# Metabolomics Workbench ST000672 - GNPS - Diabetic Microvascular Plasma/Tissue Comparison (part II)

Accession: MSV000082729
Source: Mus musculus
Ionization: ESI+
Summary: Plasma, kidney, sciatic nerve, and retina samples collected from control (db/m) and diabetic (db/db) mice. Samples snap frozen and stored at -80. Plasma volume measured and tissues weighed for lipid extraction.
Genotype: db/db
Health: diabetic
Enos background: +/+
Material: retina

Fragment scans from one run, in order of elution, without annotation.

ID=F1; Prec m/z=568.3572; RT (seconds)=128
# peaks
184.072,62
492.342,7
492.362,7
508.221,5
510.350,100
568.359,98

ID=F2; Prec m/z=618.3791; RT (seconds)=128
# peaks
88.112,15
533.338,10
557.453,16
558.442,100
576.434,5
576.456,4
618.372,95

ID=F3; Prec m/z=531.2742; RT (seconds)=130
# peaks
119.086,32
133.065,6
263.116,3
274.278,18
275.279,10
295.191,2
397.191,2
411.181,7
411.249,2
411.271,3
471.124,2
471.147,3
471.244,2
471.302,10
472.301,2
513.124,2
513.302,3
531.277,100

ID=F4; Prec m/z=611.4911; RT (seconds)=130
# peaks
295.195,100
355.217,5
551.435,91

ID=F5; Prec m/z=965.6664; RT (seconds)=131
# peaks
649.402,29
845.623,100
905.649,20

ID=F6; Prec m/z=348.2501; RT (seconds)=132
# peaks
98.984,7
113.063,4
141.089,1
176.993,5
239.244,3
252.990,1
252.999,6
254.993,7
264.155,1
269.971,1
313.239,2
313.273,5
330.034,2
331.003,23
331.172,2
331.214,5
331.261,2
348.253,100

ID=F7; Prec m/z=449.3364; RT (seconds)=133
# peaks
59.063,47
389.134,2
390.273,3
449.338,100

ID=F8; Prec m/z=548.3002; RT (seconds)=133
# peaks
119.087,26
235.154,5
307.115,7
397.195,8
411.181,7
503.263,27
513.344,8
531.270,100
531.370,7

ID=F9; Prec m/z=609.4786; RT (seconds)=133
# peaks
295.194,100
313.202,7
353.249,4
549.437,6
551.433,62
591.409,7
592.401,7
609.480,28

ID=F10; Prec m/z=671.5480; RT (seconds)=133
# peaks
295.195,72
355.216,6
551.435,100
611.474,22

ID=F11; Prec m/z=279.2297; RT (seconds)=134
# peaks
98.976,100
121.030,5
149.023,89
158.995,55
159.032,63
173.053,6
177.041,5
201.045,48
205.085,10
219.014,9
219.055,21
219.091,20

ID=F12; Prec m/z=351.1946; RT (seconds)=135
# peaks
59.066,11
84.082,4
85.044,11
127.083,5
151.100,14
197.131,7
297.911,12
310.171,100
328.180,34

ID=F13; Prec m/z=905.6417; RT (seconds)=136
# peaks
649.390,5
649.413,9
842.911,5
845.624,100

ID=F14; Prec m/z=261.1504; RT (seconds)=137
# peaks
98.976,100
99.981,30
139.999,23
140.005,9
141.002,31
141.036,14
141.048,14
157.018,9
158.999,17
159.032,44
160.000,17
160.037,11
200.066,14
201.061,7
201.097,10
219.083,18
233.142,10
242.988,8

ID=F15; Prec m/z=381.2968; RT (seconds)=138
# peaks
88.112,6
154.933,3
172.942,11
172.979,3
214.986,7
216.937,3
226.152,3
260.924,4
260.958,8
321.209,62
339.198,5
363.300,3
381.299,100

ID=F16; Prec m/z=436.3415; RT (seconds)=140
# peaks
88.113,3
149.023,62
167.032,10
261.147,3
279.156,11
391.285,65
436.342,100

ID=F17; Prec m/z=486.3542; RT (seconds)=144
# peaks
88.113,37
100.113,4
305.229,4
305.242,3
306.237,14
322.216,3
328.226,4
366.260,4
366.293,6
383.116,2
399.252,6
426.326,4
428.377,6
451.326,3
451.353,2
451.371,2
469.309,4
486.354,100

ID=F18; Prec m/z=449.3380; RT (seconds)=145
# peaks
59.063,55
449.337,100

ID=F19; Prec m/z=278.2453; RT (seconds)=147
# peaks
98.976,42
158.012,66
158.037,4
218.031,5
218.070,6
243.123,6
261.243,17
278.247,100

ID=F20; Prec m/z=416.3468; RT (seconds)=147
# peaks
59.062,11
88.114,44
129.050,8
132.133,4
283.272,12
295.195,12
296.190,10
297.280,100
299.178,14
356.261,24
399.233,8
399.253,9
399.341,24

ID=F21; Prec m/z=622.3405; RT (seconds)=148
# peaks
104.110,4
162.946,3
184.073,8
414.260,1
447.210,4
459.221,7
503.251,2
506.285,4
506.309,1
560.257,1
562.186,3
562.284,2
562.318,17
622.338,100

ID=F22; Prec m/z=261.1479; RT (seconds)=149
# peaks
98.975,100
99.981,30
139.004,8
140.001,43
140.997,8
141.008,15
141.039,6
141.049,8
158.997,30
159.030,31
160.002,8
160.037,42
187.145,7
200.969,7
201.022,5
201.066,12
201.097,7
226.154,12

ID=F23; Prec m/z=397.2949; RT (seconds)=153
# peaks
59.067,2
88.115,4
155.031,13
173.041,17
209.077,3
216.942,2
285.163,16
337.111,2
337.207,2
337.292,46
338.198,2
351.155,2
362.325,3
397.292,100

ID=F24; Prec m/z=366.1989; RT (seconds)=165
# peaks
88.114,26
201.049,11
223.102,7
279.093,100
349.288,6
349.317,10

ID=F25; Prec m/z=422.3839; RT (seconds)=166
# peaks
88.113,11
133.090,8
149.025,14
151.097,20
279.159,4
301.274,5
315.005,6
319.286,100
327.044,9
387.328,10
391.283,6
405.332,4
405.351,24
422.381,52

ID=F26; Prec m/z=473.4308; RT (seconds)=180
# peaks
88.113,93
413.266,42
473.430,100

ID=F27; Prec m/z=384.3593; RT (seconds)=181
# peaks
59.063,64
88.113,13
102.129,20
227.127,6
255.121,11
288.928,7
297.227,8
323.224,9
324.230,100
326.301,5
367.269,7
367.322,4
367.353,9

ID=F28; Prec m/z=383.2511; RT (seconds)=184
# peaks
323.225,100
383.254,27

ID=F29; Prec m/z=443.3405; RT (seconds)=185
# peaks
309.209,27
323.226,100
383.247,20
425.373,5

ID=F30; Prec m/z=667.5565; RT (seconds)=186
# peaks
309.210,60
323.225,100
383.245,13
607.496,96
